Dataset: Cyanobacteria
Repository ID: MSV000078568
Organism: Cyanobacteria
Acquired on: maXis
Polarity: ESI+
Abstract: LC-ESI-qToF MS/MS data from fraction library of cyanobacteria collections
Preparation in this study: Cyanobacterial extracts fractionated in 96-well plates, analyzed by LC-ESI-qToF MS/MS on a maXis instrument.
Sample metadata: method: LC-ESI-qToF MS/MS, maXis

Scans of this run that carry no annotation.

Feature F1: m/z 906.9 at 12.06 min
227.0 100
770.8 36
362.9 34
430.9 33
498.9 24
159.0 23
634.9 22
702.9 16
906.8 12
635.9 11
703.9 11
838.9 11
872.9 9
505.0 8

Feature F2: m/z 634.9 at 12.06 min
227.0 100
362.9 70
159.0 61
430.9 50
294.9 23
482.5 12
498.9 12
634.7 11
523.6 9
432.9 8
228.0 8
413.4 8
142.2 8
461.0 7

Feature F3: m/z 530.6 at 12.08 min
530.5 100
227.0 14
528.6 5
530.4 3
430.9 3
509.3 2
282.3 2
498.9 2
51.7 2
135.1 2
527.3 2
465.2 2
493.4 2
327.1 1

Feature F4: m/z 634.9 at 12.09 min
227.0 100
362.9 65
430.9 51
159.0 33
498.9 21
363.9 16
294.9 13
632.4 11
634.7 10
254.3 10
431.9 10
566.9 9
91.0 8
634.9 8

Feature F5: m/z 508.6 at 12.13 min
508.5 100
508.6 58
256.3 8
284.3 5
257.3 3
371.2 2
439.1 2
492.5 2
465.5 1
506.5 1
285.3 1
508.5 1
506.6 1
256.3 1

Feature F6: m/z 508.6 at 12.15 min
508.5 100
508.6 58
256.3 8
284.3 2
270.3 2
254.3 1
285.3 1
492.5 1
227.0 1
352.4 1
508.3 1
257.3 1
506.5 1
508.8 1

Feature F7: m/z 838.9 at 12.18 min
227.0 100
566.9 30
430.9 24
362.9 21
634.9 21
770.8 21
159.0 20
702.9 18
498.9 9
704.9 7
228.0 6
228.9 6
703.9 6
558.9 6

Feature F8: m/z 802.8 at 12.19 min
227.0 100
430.9 31
362.9 26
146.1 26
498.9 23
159.0 16
566.9 15
634.9 13
770.9 13
802.6 11
675.2 11
336.9 10
702.9 10
420.9 9

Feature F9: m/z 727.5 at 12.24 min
685.4 100
686.4 52
687.4 14
727.5 6
226.9 3
362.9 3
688.4 3
159.0 2
686.6 2

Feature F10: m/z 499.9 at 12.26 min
227.0 100
496.6 27
497.6 16
362.9 11
294.9 10
159.0 8
430.9 6
497.5 5
69.8 4
55.1 4
228.0 4
177.0 4
209.4 4
161.0 3

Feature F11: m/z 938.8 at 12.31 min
227.0 100
362.9 20
634.9 19
228.0 16
159.0 13
430.9 12
567.9 12
880.8 10
504.9 9
512.4 9
566.9 9
667.8 9
891.7 9
421.9 9

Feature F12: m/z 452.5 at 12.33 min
452.5 100
228.2 9
200.2 7
158.2 7
218.9 6
257.4 6
189.1 6
215.1 6
256.3 6
450.2 6
270.3 6
156.5 5
294.4 5
340.4 5

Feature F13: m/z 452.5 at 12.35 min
452.5 100
228.2 10
256.3 6
419.5 6
352.8 5
450.3 5
450.2 5
173.0 5
203.9 5
188.6 5
243.1 5
102.1 4
229.2 4
257.3 4

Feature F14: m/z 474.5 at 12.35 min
474.5 100
474.3 15
472.5 15
471.3 13
269.0 12
430.2 11
135.0 8
159.0 8
268.1 8
386.9 8
404.9 8
455.4 8
415.3 7
472.3 7

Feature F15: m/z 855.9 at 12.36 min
227.0 100
430.9 28
855.7 27
853.7 20
159.0 19
853.5 18
160.0 13
498.9 12
719.8 12
685.5 12
583.9 11
651.9 11
194.1 11
367.3 11

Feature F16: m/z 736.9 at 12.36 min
227.0 100
430.9 85
566.9 37
362.9 34
159.0 26
495.6 14
733.8 14
129.0 14
500.9 13
201.0 12
733.5 12
260.1 12
699.5 12
575.1 11

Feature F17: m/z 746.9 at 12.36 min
709.4 100
710.4 27
711.4 12
746.8 12
693.3 10
226.9 9
694.3 5
159.0 4
134.1 4
188.1 4
161.0 3
472.9 3
474.9 3
744.8 3

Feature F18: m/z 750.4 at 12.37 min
709.4 100
711.4 49
710.4 37
712.4 17
746.8 7
227.0 7
713.4 7
685.4 6
159.0 5
695.4 4
747.8 3
750.4 3
214.2 3
693.4 3

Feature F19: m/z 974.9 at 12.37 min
227.0 100
362.9 45
430.9 32
838.8 27
702.9 26
522.6 23
770.9 23
566.9 19
498.9 13
294.9 12
634.9 11
314.3 8
453.5 8
771.9 7

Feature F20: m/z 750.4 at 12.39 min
709.4 100
711.4 67
710.4 48
712.4 25
693.3 5
750.4 5
713.4 4
227.0 4
694.3 3
685.4 3
746.8 3
747.8 3
523.2 2
695.3 2

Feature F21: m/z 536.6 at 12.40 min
536.6 100
533.6 16
482.5 13
492.6 12
403.0 11
487.8 10
66.7 10
284.3 10
313.2 10
336.4 10
534.6 10
240.2 10
533.3 10
437.2 9

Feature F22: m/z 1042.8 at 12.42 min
227.0 100
362.9 54
430.9 30
906.8 26
634.9 23
838.8 19
974.8 15
770.9 15
364.9 13
907.8 13
702.9 13
566.9 12
498.9 11
159.0 10

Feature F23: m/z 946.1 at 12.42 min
494.6 100
495.6 55
227.0 17
494.7 12
242.9 9
294.9 9
482.8 8
495.4 8
215.2 8
265.2 7
201.0 7
498.4 7
405.9 7
233.9 7

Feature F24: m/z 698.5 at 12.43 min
227.0 100
430.9 72
159.0 39
498.9 37
698.5 28
567.9 20
634.9 19
362.9 19
696.6 15
566.9 14
294.9 14
173.2 11
509.0 11
692.9 11

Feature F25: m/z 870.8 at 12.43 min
226.9 100
430.9 26
362.9 18
566.9 16
498.9 15
830.3 12
770.8 12
832.3 12
420.9 11
833.3 11
703.6 10
135.4 10
620.4 9
702.9 9

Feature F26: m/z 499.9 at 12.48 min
227.0 100
159.0 34
496.6 22
294.9 14
362.9 13
497.6 10
452.5 8
228.0 6
229.0 5
295.9 5
313.1 5
496.8 5
311.2 5
259.1 4

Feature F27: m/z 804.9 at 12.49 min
227.0 100
430.9 29
362.9 29
146.1 28
566.9 25
498.9 20
159.0 15
634.9 15
801.7 15
711.4 14
709.4 14
432.9 13
431.9 12
340.2 11

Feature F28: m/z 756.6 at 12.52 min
711.4 100
712.4 89
713.4 28
714.4 14
227.0 13
362.9 8
752.4 7
753.4 4
710.4 4
685.5 3
430.9 3
713.5 3
756.6 3
624.9 3

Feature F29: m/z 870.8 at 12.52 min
227.0 100
159.0 33
430.9 26
832.3 26
362.9 18
295.0 16
830.3 16
566.9 15
371.2 14
634.9 12
232.9 12
364.9 12
50.8 11
831.3 11
